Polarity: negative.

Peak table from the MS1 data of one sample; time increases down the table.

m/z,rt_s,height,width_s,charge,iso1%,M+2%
125.930,1013,2.7e1,11,-,-,-
978.789,1013,2.5e1,6,-,-,-
831.629,1013,2.1e1,3,1,80,-
1079.744,1013,1.8e1,5,-,-,-
1241.916,1013,1.3e1,5,-,-,-
627.456,1014,2.6e1,4,-,-,-
1062.778,1014,2.3e1,3,-,-,-
1156.826,1014,2.1e1,8,-,-,-
1199.939,1014,1.4e1,8,-,-,-
1221.892,1014,1.2e1,3,-,-,-
585.392,1014,5.2e1,4,-,-,-
790.534,1014,1.8e1,5,-,-,-
123.904,1014,1.3e1,7,-,-,-
117.927,1015,5.6e1,12,-,-,-
1268.923,1015,2.3e1,4,-,-,-
1240.891,1015,2.3e1,6,-,-,-
803.576,1015,1.8e1,6,-,-,-
169.879,1015,1.5e1,9,-,-,-
1101.817,1015,4.7e1,17,-,-,-
585.379,1015,4.2e1,5,-,-,-
1210.863,1015,3.6e1,6,-,-,-
1061.764,1015,2.9e1,4,-,-,-
1213.880,1015,2.8e1,4,-,-,-
1051.748,1015,2.6e1,6,-,-,-
877.657,1015,1.5e1,4,-,-,-
1281.933,1016,3.9e1,6,1,100,-
1102.836,1016,3.0e1,6,-,-,-
1337.989,1016,2.9e1,5,-,-,-
943.692,1016,2.4e1,5,-,-,-
1013.802,1016,2.3e1,5,-,-,-
954.776,1016,1.5e1,4,-,-,-
1163.841,1017,2.5e1,5,-,-,-
1180.843,1017,2.3e1,2,-,-,-
495.313,1017,1.9e1,4,-,-,-
1149.826,1017,3.2e1,4,-,-,-
144.921,1017,2.1e1,7,-,-,-
802.603,1017,1.6e1,6,-,-,-
577.440,1018,4.3e1,6,-,-,-
1296.940,1018,2.7e1,7,-,-,-
1000.770,1018,1.4e1,4,-,-,-
713.495,1018,2.4e1,4,-,-,-
1302.917,1018,1.4e1,4,-,-,-
982.788,1019,3.0e1,4,-,-,-
919.669,1019,2.7e1,4,-,-,-
909.723,1019,2.6e1,4,-,-,-
114.937,1019,2.0e1,9,-,-,-
1254.924,1019,1.5e1,4,-,-,-
1099.818,1019,3.1e1,8,-,-,-
977.767,1019,1.8e1,5,-,-,-
719.432,1020,6.1e1,2,-,-,-
759.612,1020,3.3e1,14,-,-,-
711.494,1020,2.6e1,7,-,-,-
793.482,1020,3.6e1,3,-,-,-
1102.814,1020,2.9e1,5,-,-,-
691.521,1021,2.4e1,4,-,-,-
889.682,1021,4.9e1,7,1,70,-
977.756,1021,2.8e1,9,-,-,-
677.374,1021,1.9e1,4,-,-,-
1059.772,1021,1.5e1,5,-,-,-
1028.776,1021,1.3e1,5,-,-,-
1145.850,1022,4.2e1,5,-,-,-
925.215,1022,3.8e1,15,-,-,-
671.489,1022,3.5e1,7,-,-,-
885.663,1022,3.3e1,5,-,-,-
1224.876,1022,2.4e1,6,-,-,-
1269.922,1022,1.7e1,6,-,-,-
967.781,1022,5.6e1,13,-,-,-
1143.857,1022,5.3e1,3,-,-,-
1085.818,1022,5.2e1,6,-,-,-
1048.786,1022,4.5e1,11,1,61,-
1225.899,1022,4.2e1,8,1,51,-
1267.915,1022,4.1e1,9,-,-,-
999.794,1022,4.1e1,4,1,50,-
1150.854,1022,3.5e1,9,-,-,-
1173.861,1022,3.2e1,4,-,-,-
574.430,1022,3.0e1,7,-,-,-
1195.853,1022,2.8e1,3,1,93,-
829.620,1022,2.7e1,4,-,-,-
1109.823,1022,2.5e1,5,-,-,-
1302.916,1022,2.5e1,8,-,-,-
1051.803,1022,2.3e1,2,-,-,-
1367.003,1022,1.5e1,7,-,-,-
1148.870,1023,6.1e1,5,-,-,-
495.337,1023,5.8e1,4,-,-,-
670.514,1023,5.5e1,11,-,-,-
1175.871,1023,4.8e1,9,-,-,-
1063.766,1023,4.0e1,3,-,-,-
1062.797,1023,3.9e1,4,-,-,-
1177.857,1023,3.3e1,6,-,-,-
1075.816,1023,3.1e1,6,-,-,-
871.663,1023,2.8e1,3,-,-,-
1100.810,1023,2.7e1,5,-,-,-
1155.830,1023,2.7e1,4,-,-,-
686.530,1023,2.0e1,3,-,-,-
1101.831,1023,6.0e1,10,1,76,-
889.690,1023,5.5e1,24,-,-,-
1211.869,1023,5.1e1,2,-,-,-
1131.841,1023,4.6e1,6,1,78,-
1295.923,1023,4.4e1,12,-,-,-
1129.849,1023,3.6e1,3,-,-,-
910.736,1023,3.4e1,3,-,-,-
453.325,1023,3.3e1,4,-,-,-
1351.975,1023,3.2e1,6,-,-,-
1312.948,1023,2.5e1,5,-,-,-
895.678,1023,2.5e1,6,-,-,-
1284.959,1023,2.2e1,4,-,-,-
1070.809,1023,1.4e1,6,-,-,-
1403.967,1023,1.3e1,4,-,-,-
1161.860,1024,5.8e1,10,1,68,-
1136.837,1024,5.3e1,6,-,-,-
917.675,1024,4.8e1,10,-,-,-
113.926,1024,4.7e1,3,-,-,-
533.315,1024,4.6e1,3,-,-,-
1117.843,1024,3.7e1,12,-,-,-
555.299,1024,3.4e1,5,-,-,-
963.769,1024,3.2e1,16,-,-,-
1337.983,1024,3.0e1,4,-,-,-
926.235,1024,2.8e1,4,-,-,-
937.694,1024,2.3e1,4,-,-,-
833.628,1024,1.8e1,6,-,-,-
1152.813,1024,1.8e1,6,-,-,-
1180.879,1024,1.5e1,5,-,-,-
136.893,1024,3.6e1,6,-,-,-
1076.786,1024,1.9e1,5,-,-,-
939.654,1024,1.8e1,3,-,-,-
1019.759,1025,2.8e1,8,-,-,-
1174.863,1025,2.2e1,5,-,-,-
1310.938,1025,1.9e1,8,-,-,-
1340.963,1025,1.6e1,4,-,-,-
118.926,1025,1.6e1,4,-,-,-
930.685,1025,3.0e1,4,-,-,-
1158.846,1025,2.8e1,8,-,-,-
1009.733,1025,1.9e1,5,-,-,-
924.660,1025,1.8e1,8,-,-,-
1052.759,1025,1.7e1,8,-,-,-
1047.777,1026,4.8e1,6,-,-,-
925.234,1026,3.8e1,6,-,-,-
994.783,1026,3.2e1,6,1,90,-
1269.900,1026,2.4e1,6,-,-,-
1127.836,1026,2.1e1,5,-,-,-
125.933,1026,1.9e1,8,-,-,-
937.667,1026,1.9e1,4,-,-,-
1112.820,1026,1.8e1,9,-,-,-
1093.804,1027,2.4e1,4,-,-,-
943.715,1027,1.8e1,3,-,-,-
685.497,1027,3.4e1,4,-,-,-
641.426,1027,2.8e1,5,-,-,-
807.614,1028,3.4e1,7,-,-,-
964.767,1028,2.4e1,4,-,-,-
1209.859,1028,5.7e1,4,-,-,-
1176.891,1028,3.2e1,4,-,-,-
1104.822,1028,3.0e1,4,-,-,-
999.811,1028,2.7e1,4,-,-,-
885.683,1028,2.2e1,4,-,-,-
1122.869,1029,5.6e1,5,-,-,-
627.450,1029,3.7e1,5,-,-,-
1240.904,1029,2.5e1,7,-,-,-
293.177,1029,2.1e1,6,-,-,-
1047.752,1029,4.9e1,6,-,-,-
1141.844,1029,3.6e1,10,1,73,-
926.210,1029,2.7e1,7,-,-,-
1130.859,1029,2.5e1,5,-,-,-
1353.975,1029,2.4e1,4,-,-,-
1325.968,1029,2.2e1,4,-,-,-
871.625,1029,1.4e1,5,-,-,-
859.579,1030,5.2e1,4,-,-,-
1117.822,1030,3.6e1,9,-,-,-
1108.864,1030,3.4e1,5,-,-,-
1012.802,1030,2.9e1,10,-,-,-
1118.847,1030,2.9e1,5,-,-,-
201.856,1030,2.1e1,4,-,-,-
1234.821,1030,1.9e1,5,-,-,-
1116.809,1030,1.9e1,7,-,-,-
983.780,1030,1.7e1,5,-,-,-
1224.849,1030,2.2e1,4,-,-,-
1284.953,1030,1.8e1,6,-,-,-
967.776,1031,5.1e1,6,-,-,-
480.318,1031,5.1e1,4,-,-,-
903.684,1031,4.9e1,4,-,-,-
1143.861,1031,3.5e1,3,-,-,-
1254.903,1031,2.4e1,4,-,-,-
991.744,1031,2.2e1,7,-,-,-
1071.814,1031,1.7e1,3,-,-,-
1148.850,1031,6.1e1,6,-,-,-
1338.019,1031,3.4e1,5,-,-,-
1132.844,1031,3.4e1,5,-,-,-
815.610,1031,3.1e1,5,-,-,-
964.750,1031,2.6e1,4,-,-,-
1150.834,1031,2.5e1,6,-,-,-
486.292,1031,2.1e1,6,-,-,-
1007.791,1031,1.9e1,5,-,-,-
184.861,1031,1.4e1,4,-,-,-
1232.895,1031,1.4e1,4,-,-,-
1129.841,1032,4.4e1,5,-,-,-
144.924,1032,4.1e1,20,-,-,-
1225.885,1032,3.8e1,10,-,-,-
585.361,1032,3.2e1,2,-,-,-
1099.810,1032,3.0e1,4,-,-,-
995.769,1032,2.7e1,9,-,-,-
613.429,1032,2.6e1,5,-,-,-
707.455,1032,2.6e1,6,-,-,-
985.781,1032,1.8e1,2,-,-,-
178.843,1032,1.5e1,3,-,-,-
685.485,1032,3.4e1,4,-,-,-
713.171,1032,3.4e1,25,-,-,-
1268.924,1032,3.3e1,13,-,-,-
1162.889,1032,3.0e1,4,-,-,-
930.668,1032,2.6e1,6,-,-,-
1013.783,1032,2.2e1,5,-,-,-
822.603,1032,2.1e1,5,-,-,-
169.879,1032,1.8e1,6,-,-,-
1255.890,1032,1.8e1,5,-,-,-
920.698,1032,1.7e1,7,-,-,-
1351.997,1033,3.6e1,4,-,-,-
953.774,1033,3.3e1,9,-,-,-
1152.805,1033,1.7e1,4,-,-,-
1281.932,1034,6.0e1,29,-,-,-
557.398,1034,4.3e1,3,-,-,-
889.666,1034,4.1e1,10,-,-,-
1123.866,1034,3.6e1,6,-,-,-
711.498,1034,2.7e1,10,-,-,-
1226.885,1034,2.6e1,5,-,-,-
1701.180,1034,2.0e1,6,-,-,-
1114.844,1034,1.8e1,4,-,-,-
916.670,1034,4.2e1,7,-,-,-
1297.923,1034,3.0e1,9,-,-,-
1100.800,1034,2.0e1,4,-,-,-
1354.976,1034,2.0e1,4,-,-,-
1163.867,1035,3.9e1,11,-,-,-
1298.945,1035,2.1e1,4,-,-,-
1366.037,1035,1.9e1,5,-,-,-
877.684,1035,1.7e1,3,-,-,-
1118.840,1035,3.0e1,9,-,-,-
1175.875,1035,2.9e1,5,-,-,-
114.937,1035,2.0e1,8,-,-,-
1177.903,1035,1.8e1,6,-,-,-
1312.947,1035,1.8e1,8,-,-,-
545.451,1035,1.0e1,6,-,-,-
1122.849,1036,5.6e1,7,-,-,-
485.281,1036,5.2e1,22,-,-,-
993.763,1036,3.8e1,3,-,-,-
1223.856,1036,2.7e1,4,-,-,-
1198.926,1036,2.7e1,9,-,-,-
919.688,1036,2.2e1,9,-,-,-
918.664,1036,1.9e1,3,-,-,-
102.934,1036,1.4e1,5,-,-,-
437.343,1036,5.3e1,3,-,-,-
1239.897,1036,3.7e1,15,-,-,-
1337.972,1036,3.4e1,7,1,88,82
807.622,1036,3.4e1,4,-,-,-
1104.832,1036,3.3e1,6,-,-,-
1179.831,1036,2.6e1,4,-,-,-
1064.767,1036,2.1e1,3,-,-,-
860.591,1036,2.0e1,3,-,-,-
135.894,1036,1.3e1,5,-,-,-
915.678,1037,5.7e1,9,-,-,-
713.183,1037,2.8e1,4,-,-,-
627.430,1037,2.5e1,5,-,-,-
1012.821,1037,2.2e1,5,-,-,-
1355.997,1037,1.6e1,2,-,-,-
1122.872,1037,5.5e1,4,-,-,-
952.763,1037,5.4e1,6,-,-,-
903.676,1037,4.2e1,5,-,-,-
759.616,1037,3.3e1,7,-,-,-
926.225,1037,2.6e1,4,-,-,-
1080.714,1037,1.9e1,5,-,-,-
573.434,1038,5.2e1,12,-,-,-
1161.868,1038,5.1e1,8,-,-,-
997.775,1038,4.1e1,6,-,-,-
1079.744,1038,3.7e1,5,-,-,-
1129.840,1038,3.5e1,5,-,-,-
1144.845,1038,3.3e1,5,-,-,-
1115.829,1038,2.5e1,4,-,-,-
691.505,1038,3.9e1,9,-,-,-
1063.776,1038,3.5e1,10,-,-,-
832.600,1038,2.4e1,4,-,-,-
1127.824,1038,2.2e1,4,-,-,-
529.442,1038,2.0e1,3,-,-,-
1140.817,1038,1.8e1,6,-,-,-
1366.989,1038,1.7e1,4,1,83,-
883.655,1038,1.7e1,4,-,-,-
1114.796,1038,1.7e1,3,-,-,-
1254.919,1039,3.2e1,4,-,-,-
1700.201,1039,1.6e1,4,-,-,-
1197.904,1039,4.3e1,13,-,-,-
1295.935,1039,4.3e1,8,-,-,-
136.894,1039,3.8e1,9,-,-,-
1142.866,1039,3.1e1,3,-,-,-
571.376,1039,2.6e1,4,-,-,-
123.907,1039,1.4e1,5,-,-,-
1131.823,1040,3.3e1,6,-,-,-
615.449,1040,1.7e1,4,-,-,-
1112.819,1040,2.1e1,8,-,-,-
1172.846,1040,2.0e1,5,-,-,-
574.425,1040,1.8e1,4,-,-,-
817.533,1041,2.9e1,5,1,69,-
623.448,1041,2.5e1,3,-,-,-
114.936,1041,2.3e1,6,-,-,-
136.892,1041,3.9e1,4,-,-,-
977.770,1041,2.9e1,11,-,-,-
453.336,1041,2.3e1,4,-,-,-
1219.785,1041,2.0e1,5,-,-,-
1012.792,1041,1.9e1,2,-,-,-
877.601,1041,1.1e1,4,-,-,-
847.598,1042,2.9e1,5,-,-,-
773.576,1042,2.4e1,7,-,-,-
102.935,1042,1.9e1,18,-,-,-
1102.826,1042,4.0e1,10,-,-,-
1092.810,1042,3.9e1,5,-,-,-
1137.845,1042,3.7e1,9,-,-,-
685.498,1042,3.4e1,4,-,-,-
1163.875,1042,2.9e1,4,-,-,-
829.602,1042,2.7e1,5,-,-,-
600.377,1042,1.6e1,6,-,-,-
1283.940,1043,3.9e1,3,-,-,-
1117.849,1043,3.9e1,3,-,-,-
1075.793,1043,3.7e1,4,1,72,75
144.921,1043,3.3e1,3,-,-,-
1155.831,1043,2.7e1,5,-,-,-
887.669,1043,6.1e1,6,-,-,-
1122.840,1043,5.6e1,5,-,-,-
994.781,1043,3.6e1,16,-,-,-
1160.863,1043,2.1e1,4,-,-,-
982.789,1044,4.3e1,6,-,-,-
1136.838,1044,3.6e1,6,-,-,-
963.764,1044,3.0e1,8,-,-,-
759.593,1044,2.9e1,6,-,-,-
1240.897,1044,2.7e1,10,-,-,-
833.620,1044,2.4e1,5,-,-,-
904.671,1044,2.3e1,9,-,-,-
968.784,1044,2.0e1,4,-,-,-
1210.868,1044,5.8e1,4,-,-,-
1145.863,1044,4.8e1,5,-,-,-
685.510,1044,4.7e1,4,-,-,-
1295.922,1044,4.4e1,5,1,91,-
1337.981,1044,3.7e1,8,-,-,-
929.691,1044,3.3e1,4,-,-,-
1223.868,1044,2.7e1,5,-,-,-
1266.863,1044,2.0e1,5,-,-,-
1325.943,1044,2.0e1,6,-,-,-
1069.756,1044,1.7e1,5,-,-,-
1136.858,1045,4.1e1,6,-,-,-
1129.834,1045,3.9e1,17,1,93,-
807.629,1045,3.7e1,6,-,-,-
925.220,1045,3.5e1,15,-,-,-
1033.749,1045,3.1e1,9,-,-,-
1085.836,1045,3.0e1,4,-,-,-
395.263,1045,1.9e1,8,-,-,-
135.897,1045,1.9e1,7,-,-,-
1339.015,1045,3.8e1,4,-,-,-
1035.760,1045,3.0e1,8,-,-,-
1111.795,1045,2.9e1,5,-,-,-
1238.874,1045,2.1e1,5,-,-,-
1353.997,1045,2.1e1,3,-,-,-
1101.832,1046,5.7e1,9,1,73,-
117.928,1046,5.4e1,4,-,-,-
1092.828,1046,4.8e1,7,-,-,-
1323.956,1046,2.6e1,6,-,-,-
1167.820,1046,2.1e1,5,-,-,-
1052.793,1046,1.7e1,5,-,-,-
831.605,1046,3.6e1,3,-,-,-
1225.901,1046,2.9e1,4,-,-,-
1158.837,1046,2.7e1,4,-,-,-
1180.858,1046,2.6e1,4,-,-,-
1034.777,1046,2.4e1,4,-,-,-
585.375,1046,2.4e1,6,-,-,-
789.204,1046,1.8e1,7,-,-,-
1301.936,1046,1.7e1,5,-,-,-
1011.784,1047,3.4e1,8,-,-,-
926.207,1047,2.5e1,6,-,-,-
691.514,1047,2.4e1,4,-,-,-
711.499,1047,2.2e1,5,-,-,-
993.778,1047,4.7e1,11,-,-,-
847.610,1047,3.1e1,6,-,-,-
1351.966,1047,3.0e1,4,-,-,-
1212.890,1047,2.8e1,6,-,-,-
1173.884,1047,2.6e1,3,-,-,-
1137.839,1047,2.4e1,6,-,-,-
1103.833,1048,4.6e1,12,-,-,-
136.894,1048,4.4e1,9,-,-,-
144.926,1048,4.3e1,7,-,-,-
1179.844,1048,3.6e1,11,-,-,-
1241.928,1048,2.1e1,7,-,-,-
1037.775,1048,1.8e1,6,-,-,-
1123.832,1048,2.8e1,4,-,-,-
1141.848,1048,2.8e1,4,-,-,-
978.750,1048,2.6e1,5,-,-,-
1310.908,1048,2.3e1,6,-,-,-
808.625,1048,1.5e1,4,-,-,-
113.927,1049,5.5e1,43,-,-,-
1295.936,1049,4.7e1,6,-,-,-
1283.935,1049,3.4e1,3,-,-,-
1075.806,1049,3.3e1,6,-,-,-
1297.960,1049,3.1e1,4,-,-,-
713.190,1049,3.0e1,10,-,-,-
937.685,1049,2.8e1,5,-,-,-
735.546,1049,2.0e1,6,-,-,-
1210.885,1049,4.5e1,6,-,-,-
929.710,1049,3.8e1,5,-,-,-
997.776,1049,3.5e1,4,-,-,-
